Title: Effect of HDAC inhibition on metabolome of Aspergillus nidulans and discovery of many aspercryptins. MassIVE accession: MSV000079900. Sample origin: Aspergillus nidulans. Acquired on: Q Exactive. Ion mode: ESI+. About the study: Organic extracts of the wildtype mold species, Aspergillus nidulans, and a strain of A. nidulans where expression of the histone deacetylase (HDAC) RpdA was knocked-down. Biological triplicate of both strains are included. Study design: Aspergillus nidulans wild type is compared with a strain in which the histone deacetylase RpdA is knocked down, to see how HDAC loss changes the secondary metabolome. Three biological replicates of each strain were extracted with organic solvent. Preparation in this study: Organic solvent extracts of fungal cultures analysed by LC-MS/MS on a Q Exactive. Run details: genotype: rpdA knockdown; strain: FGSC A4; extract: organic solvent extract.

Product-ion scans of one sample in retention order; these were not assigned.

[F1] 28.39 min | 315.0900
(315.0863,80)
(299.0911,1)
(297.0963,2)
(297.0758,4)
(297.0055,1)
(287.0914,12)
(283.9984,2)
(283.0825,2)
(274.0709,1)
(273.0755,1)
(269.0808,2)
(265.9871,3)
(259.0962,1)
(255.0654,1)
(233.0445,4)
(232.0034,1)
(227.9943,1)
(217.0498,3)
(213.9919,1)
(179.0705,1)
(165.0549,1)
(151.0389,3)
(151.0274,3)
(150.0267,34)
(149.0599,2)
(149.0234,47)
(141.0547,2)
(123.0443,1)
(93.0614,2)
(92.0581,55)
(91.0548,100)
(57.0707,1)

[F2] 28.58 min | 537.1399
(519.1286,11)
(491.1324,8)
(473.1235,6)
(416.0372,10)
(415.0369,19)
(399.1074,17)
(381.0969,51)
(363.0864,15)
(360.0291,6)
(359.0283,10)
(353.1021,15)
(351.0864,4)
(344.9766,10)
(337.1070,22)
(335.0916,5)
(300.0620,31)
(299.0618,100)
(283.0970,5)
(281.0508,11)
(278.0786,8)
(277.0707,61)
(261.0760,7)
(259.0602,21)
(243.0652,18)
(239.0952,8)
(231.0653,5)
(223.0636,8)
(191.0704,5)
(167.0556,25)
(151.0390,7)
(149.0449,9)
(139.0391,7)
(125.0598,8)
(124.0521,6)
(123.0442,5)
(91.0579,6)

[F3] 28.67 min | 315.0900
(315.0862,100)
(300.0630,1)
(299.0914,1)
(297.0962,1)
(297.0755,2)
(297.0052,1)
(288.0948,1)
(287.0914,15)
(283.9974,1)
(273.0759,1)
(273.0401,1)
(269.0810,2)
(265.9877,1)
(259.0965,1)
(255.0659,1)
(241.0858,1)
(233.0445,7)
(217.0497,2)
(193.0496,1)
(177.0549,1)
(165.0547,1)
(151.0387,2)
(151.0275,2)
(150.0268,28)
(149.0598,2)
(149.0234,35)
(141.0548,1)
(137.0597,1)
(123.0443,2)
(93.0615,2)
(92.0581,45)
(91.0548,81)
(71.0863,1)

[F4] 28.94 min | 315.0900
(315.0862,100)
(299.0916,2)
(297.0967,1)
(297.0756,2)
(287.0915,14)
(287.0557,1)
(273.0761,1)
(272.0680,1)
(269.0812,2)
(259.0970,1)
(255.0654,2)
(241.0857,1)
(234.0479,1)
(233.0445,10)
(227.9943,2)
(227.0700,1)
(217.0496,4)
(193.0497,1)
(177.0549,2)
(165.0547,2)
(151.0390,2)
(151.0274,2)
(150.0268,20)
(149.0598,1)
(149.0234,26)
(141.0549,1)
(139.0391,1)
(137.0600,1)
(123.0443,2)
(121.0651,1)
(93.0616,1)
(92.0581,34)
(91.0548,62)
(57.0707,1)

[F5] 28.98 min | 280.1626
(263.0915,1)
(219.0653,2)
(167.0340,3)
(151.0390,2)
(150.0267,12)
(149.0233,100)
(141.0547,2)
(125.0600,1)
(57.0707,11)

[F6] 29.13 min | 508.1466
(392.0988,1)
(374.0954,1)
(373.0917,26)
(369.0967,1)
(356.0842,1)
(355.0811,22)
(327.0862,2)
(315.0497,2)
(288.0580,4)
(287.0548,100)
(136.0618,15)

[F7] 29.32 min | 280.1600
(261.0757,1)
(219.0651,2)
(167.0339,3)
(151.0389,6)
(150.0266,12)
(149.0233,100)
(141.0546,3)
(139.0390,1)
(111.0444,1)
(57.0707,12)

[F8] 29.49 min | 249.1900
(231.0652,5)
(230.0529,2)
(221.1171,1)
(221.0808,7)
(203.1179,5)
(203.0703,7)
(193.1222,2)
(193.0497,3)
(187.0754,1)
(176.1196,19)
(175.0755,3)
(162.0994,2)
(161.0961,100)
(160.1247,11)
(151.0390,4)
(150.0676,13)
(144.0808,5)
(139.0390,7)
(137.0597,1)
(133.1013,4)
(123.0443,2)
(118.0780,18)
(111.0444,2)
(79.0549,1)

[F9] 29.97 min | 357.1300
(357.1328,6)
(340.1262,4)
(339.1227,68)
(329.1389,4)
(329.1022,5)
(324.0992,6)
(321.1124,4)
(313.1437,6)
(311.1280,3)
(311.0913,3)
(308.1042,3)
(307.0965,7)
(275.0550,5)
(269.1173,3)
(269.0808,4)
(257.0807,4)
(250.1884,18)
(249.1850,100)
(241.0859,4)
(207.0654,3)
(191.0704,4)
(181.0499,3)
(179.0704,7)
(178.0943,3)
(177.0912,26)
(176.1199,11)
(175.1118,3)
(165.0548,4)
(161.0962,19)
(151.0755,5)
(149.0235,2)
(133.0497,5)
(115.0393,15)
(91.0549,2)
(87.0447,3)
(71.0864,3)

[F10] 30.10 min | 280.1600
(262.0791,1)
(261.0758,4)
(235.0965,1)
(233.0809,2)
(219.0653,1)
(217.0860,1)
(167.0340,3)
(150.0267,12)
(149.0233,100)
(141.0547,7)
(139.0390,3)
(123.0443,3)
(111.0444,1)
(97.0653,2)
(57.0707,11)

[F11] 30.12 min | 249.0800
(231.0653,10)
(221.1172,3)
(221.0809,20)
(205.0861,1)
(204.1214,3)
(203.1179,15)
(203.0703,10)
(193.1225,2)
(193.0860,2)
(187.0754,2)
(186.0915,1)
(176.1197,20)
(175.0755,7)
(165.0547,1)
(161.0961,100)
(160.1248,11)
(151.0390,6)
(150.0676,13)
(147.0805,1)
(145.0841,2)
(144.0808,18)
(139.0390,15)
(137.0598,2)
(133.1013,4)
(124.0522,2)
(123.0444,4)
(118.0780,16)
(111.0444,4)
(97.0289,1)
(83.0498,1)
(79.0549,1)

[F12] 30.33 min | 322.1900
(305.1021,7)
(305.0655,3)
(304.0538,5)
(303.0863,4)
(303.0500,6)
(299.0623,3)
(287.0916,13)
(287.0553,5)
(281.9822,3)
(277.1289,5)
(275.0550,4)
(273.0391,3)
(263.0550,6)
(261.0758,9)
(259.0969,4)
(245.0446,3)
(235.0600,5)
(233.0450,4)
(231.0653,4)
(217.0495,3)
(203.0915,46)
(199.1331,10)
(185.0450,5)
(179.0703,5)
(167.0704,11)
(167.0340,5)
(157.0497,100)
(151.0966,3)
(151.0392,3)
(149.0235,12)
(139.0755,4)
(139.0389,7)
(123.0443,3)
(115.0757,4)
(111.1173,4)
(89.0603,4)

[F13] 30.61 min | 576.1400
(559.0905,8)
(455.0651,4)
(439.0708,3)
(437.0546,5)
(409.0596,9)
(335.0439,6)
(317.0331,11)
(301.0680,4)
(300.0604,7)
(298.0600,6)
(297.0372,4)
(289.0544,33)
(280.0898,21)
(280.0493,35)
(279.0863,21)
(277.0709,6)
(263.0811,16)
(262.0791,90)
(261.0758,100)
(259.0604,3)
(243.0653,4)
(234.0844,7)
(233.0809,9)
(231.0655,3)
(228.0361,5)
(218.0896,4)
(217.0861,8)
(152.0424,4)
(151.0390,50)
(142.0581,6)
(141.0547,20)
(140.0424,4)
(139.0390,11)
(124.0476,6)
(123.0443,32)
(97.0653,3)

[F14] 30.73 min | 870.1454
(574.0560,5)
(556.0445,18)
(528.0501,25)
(520.0824,4)
(484.0610,2)
(470.0295,5)
(454.0340,6)
(453.0249,3)
(452.0186,7)
(436.0238,5)
(435.0152,3)
(426.0393,16)
(425.0306,3)
(424.0239,5)
(410.0445,10)
(409.0350,4)
(408.0286,8)
(396.0287,3)
(382.0495,15)
(381.0410,3)
(348.9973,6)
(347.9924,100)
(345.9972,2)
(334.0128,9)
(331.9982,4)
(329.9818,13)
(316.0027,6)
(304.0025,7)
(300.0076,4)
(294.0184,5)
(276.0077,10)
(232.0727,6)
(231.0652,5)
(229.9875,2)
(205.0860,3)
(204.0781,9)

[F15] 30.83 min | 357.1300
(357.1310,9)
(346.0141,5)
(339.1225,21)
(339.0872,9)
(333.0057,7)
(329.1381,34)
(329.1021,27)
(329.0049,4)
(328.0035,8)
(311.1277,12)
(311.0915,5)
(305.0103,4)
(302.1470,3)
(301.1433,73)
(297.0758,4)
(287.0913,5)
(285.0758,6)
(275.0549,18)
(273.0757,7)
(269.1171,6)
(269.0809,7)
(257.0808,14)
(250.1883,13)
(249.1849,59)
(241.1221,8)
(241.0860,7)
(219.0651,3)
(191.0703,6)
(179.0703,100)
(177.0911,16)
(176.1198,5)
(165.0911,8)
(161.0961,11)
(151.0754,4)
(115.0393,9)
(109.0288,4)

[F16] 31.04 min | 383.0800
(383.0762,100)
(365.1001,16)
(365.0654,5)
(356.0846,3)
(355.1162,23)
(355.0813,63)
(341.0996,2)
(337.1068,7)
(337.0712,5)
(329.1022,3)
(319.0959,1)
(309.1119,2)
(309.0752,3)
(307.0444,2)
(301.0709,2)
(289.0342,2)
(261.0393,19)
(260.0315,14)
(259.0601,2)
(259.0237,17)
(257.0444,7)
(245.0808,1)
(245.0446,4)
(244.0728,2)
(243.0654,3)
(232.0731,3)
(231.0651,2)
(231.0288,3)
(215.1277,3)
(203.0701,4)
(179.0704,2)
(151.0392,1)
(139.0391,2)
(125.0599,4)
(123.0442,3)
(109.0287,1)

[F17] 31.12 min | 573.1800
(519.1284,2)
(502.1212,3)
(501.1180,4)
(474.1264,2)
(473.1230,3)
(397.0916,2)
(381.0966,2)
(380.0862,2)
(379.0811,3)
(369.0968,2)
(363.0860,2)
(353.1017,2)
(279.0860,25)
(278.0783,11)
(277.0708,2)
(276.0588,2)
(275.0549,8)
(261.0756,100)
(260.0636,5)
(259.0600,18)
(247.0600,3)
(243.0651,4)
(233.0809,8)
(232.0731,6)
(231.0651,2)
(217.0859,4)
(215.0700,1)
(185.1172,4)
(151.0390,1)
(141.0546,23)
(140.0469,3)
(140.0422,2)
(139.0389,24)
(123.0442,10)
(111.0444,1)
(97.0652,3)

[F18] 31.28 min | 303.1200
(286.1154,6)
(285.1121,100)
(285.0399,3)
(284.0612,7)
(270.0886,7)
(267.1016,2)
(261.0951,3)
(261.0759,2)
(260.0917,16)
(257.1172,12)
(257.0808,2)
(257.0446,1)
(257.0329,2)
(254.0939,2)
(253.0858,3)
(244.0690,1)
(243.1017,3)
(243.0652,6)
(242.0936,6)
(239.1068,1)
(233.0809,3)
(229.1223,2)
(226.0991,3)
(225.0910,6)
(217.0860,3)
(215.0704,2)
(203.0703,1)
(180.0737,2)
(179.0703,60)
(151.0754,25)
(138.0550,1)
(137.0598,2)
(134.0294,1)
(133.0262,2)
(123.0443,5)
(111.1171,3)

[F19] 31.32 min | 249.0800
(232.0685,2)
(231.0652,80)
(230.0530,1)
(221.0809,4)
(203.0703,4)
(193.1225,1)
(176.1197,20)
(175.0755,2)
(167.0340,3)
(161.0961,100)
(160.1248,10)
(151.0754,1)
(151.0390,3)
(150.0676,13)
(139.0391,4)
(133.1013,4)
(127.0391,1)
(124.0521,2)
(123.0443,2)
(118.0780,16)
(111.0444,2)
(109.0288,10)
(95.0497,1)
(83.0498,2)
(79.0549,1)

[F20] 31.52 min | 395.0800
(395.0763,60)
(378.0692,2)
(377.0657,27)
(368.0852,2)
(367.0813,49)
(359.1129,1)
(350.0782,5)
(349.0911,1)
(349.0708,21)
(339.0867,6)
(333.0759,7)
(321.0758,4)
(305.0806,2)
(293.0809,2)
(291.0864,5)
(274.0791,3)
(273.0757,100)
(257.0446,2)
(245.0811,1)
(243.0289,3)
(233.1073,2)
(232.1051,17)
(231.1017,9)
(229.0497,1)
(215.0340,1)
(201.1485,4)
(199.1330,2)
(195.0652,1)
(193.0498,2)
(179.0709,2)
(151.0756,1)
(151.0390,2)
(139.0389,1)
(127.0393,1)
(123.0443,1)
(85.0291,3)

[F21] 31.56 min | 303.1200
(303.1225,1)
(286.1155,7)
(285.1121,100)
(285.0795,2)
(285.0398,4)
(284.0613,3)
(275.0919,2)
(270.0886,6)
(267.1014,2)
(261.0954,2)
(260.0916,8)
(257.1172,12)
(257.0808,9)
(257.0445,2)
(254.0938,2)
(253.0859,3)
(244.0731,2)
(243.1017,3)
(243.0652,4)
(242.0937,6)
(233.0810,2)
(229.1224,2)
(229.0860,3)
(226.0992,3)
(225.0910,6)
(217.0861,2)
(215.0703,1)
(203.0703,3)
(180.0736,2)
(179.0703,56)
(165.0547,3)
(151.0754,27)
(137.0598,3)
(124.0521,2)
(123.0443,3)
(111.1172,4)

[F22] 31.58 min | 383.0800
(383.0761,75)
(365.1002,8)
(365.0661,3)
(356.0847,6)
(355.1174,3)
(355.0811,100)
(347.0922,1)
(341.0997,2)
(337.1066,1)
(337.0714,2)
(327.0865,1)
(309.0756,2)
(299.0912,1)
(281.0802,1)
(261.0394,12)
(260.0316,14)
(259.0597,2)
(259.0237,36)
(257.0444,8)
(246.0525,2)
(245.0810,2)
(245.0445,4)
(244.0732,3)
(243.0652,3)
(231.0287,3)
(217.0497,1)
(205.0474,2)
(179.0702,2)
(139.0391,1)
(123.0443,2)

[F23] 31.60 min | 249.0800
(232.0686,2)
(231.0652,70)
(221.0809,8)
(203.0704,5)
(193.1224,2)
(187.0753,1)
(176.1197,20)
(175.0755,3)
(167.0340,2)
(161.0961,100)
(160.1248,10)
(151.0755,2)
(151.0390,5)
(150.0676,13)
(139.0390,7)
(133.1013,4)
(127.0391,1)
(124.0521,2)
(123.0443,3)
(118.0780,16)
(111.0444,3)
(109.0288,9)
(97.0289,1)
(95.0497,1)
(83.0498,2)
(79.0549,1)

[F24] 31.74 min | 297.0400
(297.0368,9)
(280.0894,3)
(279.0861,13)
(262.0789,23)
(261.0756,100)
(243.0650,5)
(235.0964,1)
(234.0840,6)
(233.0807,26)
(218.0892,4)
(217.0858,20)
(216.0728,1)
(215.0701,6)
(205.0858,3)
(200.0786,1)
(199.0752,5)
(189.0910,1)
(187.0753,2)
(177.0910,3)
(151.0388,2)
(142.0579,5)
(141.0545,39)
(140.0469,3)
(140.0423,3)
(139.0389,28)
(124.0475,4)
(123.0442,43)
(121.0286,1)
(111.0443,4)
(97.0652,7)
(95.0496,2)

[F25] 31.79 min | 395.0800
(395.0761,42)
(377.0655,19)
(368.0849,2)
(367.0812,35)
(350.0782,3)
(349.0707,14)
(339.0863,4)
(333.0757,5)
(321.0756,3)
(305.0803,1)
(291.0862,4)
(274.0791,1)
(273.0757,100)
(257.0446,1)
(243.0287,1)
(232.1053,3)
(231.1016,1)
(201.1486,2)
(199.1331,1)
(151.0390,1)

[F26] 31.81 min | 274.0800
(274.0790,57)
(261.0398,2)
(255.0651,3)
(247.0601,31)
(245.0447,2)
(244.0368,2)
(229.0495,100)
(227.0704,2)
(201.0547,8)
(151.0389,3)

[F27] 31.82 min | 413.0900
(413.0866,24)
(397.0917,92)
(396.0795,8)
(395.1124,10)
(395.0760,100)
(385.0921,5)
(379.0812,32)
(377.0655,25)
(369.0968,32)
(368.0843,4)
(367.0812,59)
(351.0862,36)
(349.0706,27)
(347.9899,4)
(341.1021,7)
(339.0862,9)
(333.0757,8)
(323.0912,59)
(289.0345,4)
(287.0550,17)
(275.0549,11)
(274.0791,19)
(273.0757,82)
(273.0396,6)
(260.0679,8)
(259.0601,13)
(257.0446,4)
(246.0522,9)
(245.0444,24)
(231.0652,6)
(201.1485,25)
(176.0230,4)
(151.0390,5)
(139.0389,5)
(124.0521,9)
(109.0288,9)

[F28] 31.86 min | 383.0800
(383.0760,100)
(365.1004,9)
(365.0663,4)
(356.0846,4)
(355.1173,3)
(355.0811,71)
(347.0915,2)
(337.1073,2)
(337.0714,3)
(327.0864,1)
(309.0759,2)
(299.0912,1)
(299.0549,2)
(273.0759,1)
(261.0393,14)
(260.0684,2)
(260.0315,26)
(259.0605,5)
(259.0237,88)
(257.0813,1)
(257.0444,11)
(247.0601,1)
(245.0806,2)
(245.0444,11)
(244.0730,6)
(243.0652,4)
(231.0288,8)
(205.0472,9)
(179.0702,4)
(139.0388,1)
(125.0598,1)
(123.0442,2)
(117.0913,2)
(115.0757,3)
(109.0288,1)
(59.0499,2)

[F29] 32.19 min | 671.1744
(514.1201,2)
(513.1182,3)
(408.0777,1)
(398.1292,8)
(397.1258,100)
(380.1191,2)
(379.1151,42)
(324.0556,2)
(323.0533,2)
(298.0403,3)
(297.0370,82)
(275.0549,1)
(271.0599,2)
(180.0738,1)
(179.0704,8)

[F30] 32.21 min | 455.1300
(438.1263,1)
(437.1233,18)
(436.1110,1)
(413.2671,1)
(394.1371,2)
(315.0867,1)
(300.0993,2)
(289.0707,2)
(287.0912,2)
(284.1045,3)
(276.0585,4)
(275.0550,3)
(271.0961,1)
(256.1094,14)
(255.1017,1)
(243.1591,3)
(241.0856,1)
(200.1364,7)
(199.1330,51)
(180.0737,5)
(179.0704,100)
(165.0549,1)
(151.0754,28)
(133.0862,2)
(123.0807,1)
(89.0603,2)

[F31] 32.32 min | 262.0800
(262.0791,3)
(244.0684,15)
(243.0650,61)
(234.0841,2)
(233.0807,9)
(218.0892,1)
(217.0858,7)
(216.0733,7)
(215.0701,38)
(205.0859,3)
(199.0753,3)
(189.0909,1)
(187.0753,4)
(177.0910,3)
(171.0804,1)
(159.0804,1)
(151.0389,3)
(143.0854,1)
(141.0545,12)
(140.0467,5)
(139.0388,100)
(125.0598,26)
(124.0519,17)
(124.0476,3)
(123.0442,41)
(121.0286,1)
(111.0443,7)
(95.0496,3)

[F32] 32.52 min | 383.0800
(383.0763,100)
(365.1019,16)
(365.0660,12)
(356.0850,3)
(355.1176,3)
(355.0812,37)
(347.0914,7)
(343.0452,3)
(341.0999,2)
(337.1065,6)
(337.0710,16)
(324.1230,7)
(319.0966,4)
(309.0756,4)
(299.0550,4)
(273.0759,6)
(270.1125,5)
(261.0755,3)
(261.0395,13)
(260.0680,6)
(260.0316,21)
(259.0603,13)
(259.0237,66)
(258.0479,4)
(257.0810,4)
(257.0445,5)
(245.0808,8)
(245.0445,25)
(244.0731,17)
(243.0654,10)
(231.0288,5)
(179.0704,2)
(139.0390,3)
(125.0599,3)
(123.0442,3)
(115.0757,4)

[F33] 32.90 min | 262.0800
(262.0793,4)
(244.0685,23)
(243.0651,93)
(234.0842,1)
(233.0809,5)
(217.0860,4)
(216.0735,7)
(215.0702,37)
(205.0860,2)
(199.0754,2)
(187.0754,3)
(177.0910,2)
(159.0806,1)
(151.0390,2)
(141.0545,24)
(140.0468,7)
(139.0389,100)
(125.0598,13)
(124.0520,17)
(123.0443,55)
(111.0444,5)
(95.0496,3)

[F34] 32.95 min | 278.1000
(261.0757,14)
(260.0634,1)
(259.0601,2)
(244.0684,2)
(243.0651,39)
(235.0964,1)
(233.0807,2)
(232.0684,5)
(231.0652,6)
(231.0549,2)
(217.0860,1)
(215.0702,4)
(203.0914,3)
(199.0756,1)
(185.0446,2)
(167.0339,2)
(158.0528,11)
(157.0495,100)
(157.0134,1)
(151.0389,1)
(149.0233,33)
(141.0546,17)
(140.0468,2)
(139.0754,1)
(139.0390,9)
(133.0496,4)
(129.0184,3)
(124.0520,1)
(123.0443,7)
(115.0392,1)
(111.0444,3)
(105.0186,2)
(97.0653,3)
(95.0496,2)
(57.0707,4)

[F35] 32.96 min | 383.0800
(383.0761,100)
(365.1013,6)
(365.0657,17)
(364.1179,2)
(355.1174,3)
(355.0810,52)
(343.0445,4)
(341.0660,2)
(337.0706,29)
(327.0866,2)
(324.1228,20)
(309.0757,8)
(299.0912,2)
(299.0551,4)
(287.0547,4)
(273.0757,7)
(270.1123,15)
(261.0762,2)
(261.0392,16)
(260.0315,15)
(259.0592,4)
(259.0236,34)
(258.0478,9)
(257.0809,3)
(257.0444,9)
(245.0807,3)
(245.0444,47)
(244.0735,2)
(243.0656,3)
(231.0287,4)
(215.1641,4)
(197.1534,3)
(179.0702,4)
(163.0389,3)
(139.0389,3)
(123.0442,2)

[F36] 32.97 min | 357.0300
(339.1227,5)
(334.0133,10)
(329.1021,1)
(317.0102,1)
(316.0027,6)
(288.0076,1)
(250.1884,2)
(249.1849,11)
(179.0703,100)
(177.0911,3)
(161.0961,2)
(115.0393,1)

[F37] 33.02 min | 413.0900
(413.0868,13)
(397.0916,23)
(395.0762,19)
(369.0968,7)
(367.0812,19)
(351.0860,100)
(349.0707,9)
(339.0860,10)
(333.0755,8)
(323.0912,38)
(318.0408,9)
(317.0328,6)
(311.0912,7)
(300.0304,7)
(295.0963,8)
(291.0699,6)
(287.0549,9)
(282.0647,12)
(275.0548,45)
(267.1201,16)
(263.0913,9)
(260.0678,8)
(259.0600,43)
(245.0443,11)
(230.0510,5)
(229.0436,30)
(227.0889,27)
(221.0464,31)
(220.0387,7)
(212.0411,8)
(168.0255,5)
(140.0468,18)
(139.0390,11)
(124.0521,21)
(123.0442,6)
(109.0287,11)

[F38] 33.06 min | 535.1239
(535.1212,55)
(517.1115,44)
(516.1010,46)
(491.1336,12)
(489.1174,32)
(488.1053,15)
(471.1067,15)
(460.1113,13)
(411.0664,23)
(410.0589,39)
(409.0552,12)
(397.0918,60)
(396.0831,43)
(395.0753,40)
(383.0737,13)
(382.0659,14)
(381.0927,14)
(380.0889,12)
(379.0803,24)
(378.0730,19)
(367.0797,33)
(351.0864,24)
(335.0914,22)
(323.0917,13)
(299.0617,26)
(288.0585,23)
(287.0550,45)
(275.0549,67)
(273.0394,20)
(260.0638,15)
(259.0601,100)
(258.0525,15)
(243.0652,18)
(179.0703,59)
(167.0339,12)
(151.0389,13)

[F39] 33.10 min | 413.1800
(413.1778,79)
(397.0914,100)
(395.0759,7)
(379.0810,14)
(369.0966,24)
(367.0814,7)
(355.0810,3)
(352.0893,4)
(351.0859,75)
(349.0706,3)
(341.1018,7)
(339.0860,4)
(337.0704,4)
(333.0756,4)
(323.0911,46)
(318.0404,2)
(311.0907,3)
(300.0306,2)
(295.0963,5)
(287.0547,29)
(282.0646,2)
(275.0547,15)
(267.1201,7)
(260.0677,9)
(259.0599,19)
(245.0444,6)
(243.0650,2)
(231.0650,3)
(229.0431,7)
(227.0889,11)
(221.0464,8)
(151.0389,3)
(140.0468,5)
(139.0390,4)
(124.0520,6)
(109.0287,18)

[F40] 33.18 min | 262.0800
(262.0795,5)
(244.0684,25)
(243.0650,100)
(234.0842,2)
(233.0808,8)
(218.0893,1)
(217.0859,5)
(216.0734,8)
(215.0701,40)
(205.0859,3)
(199.0753,2)
(187.0754,3)
(177.0910,2)
(159.0804,1)
(151.0390,3)
(143.0855,1)
(141.0545,20)
(140.0468,6)
(139.0389,91)
(125.0598,13)
(124.0519,17)
(124.0476,3)
(123.0442,54)
(111.0443,6)
(95.0496,3)
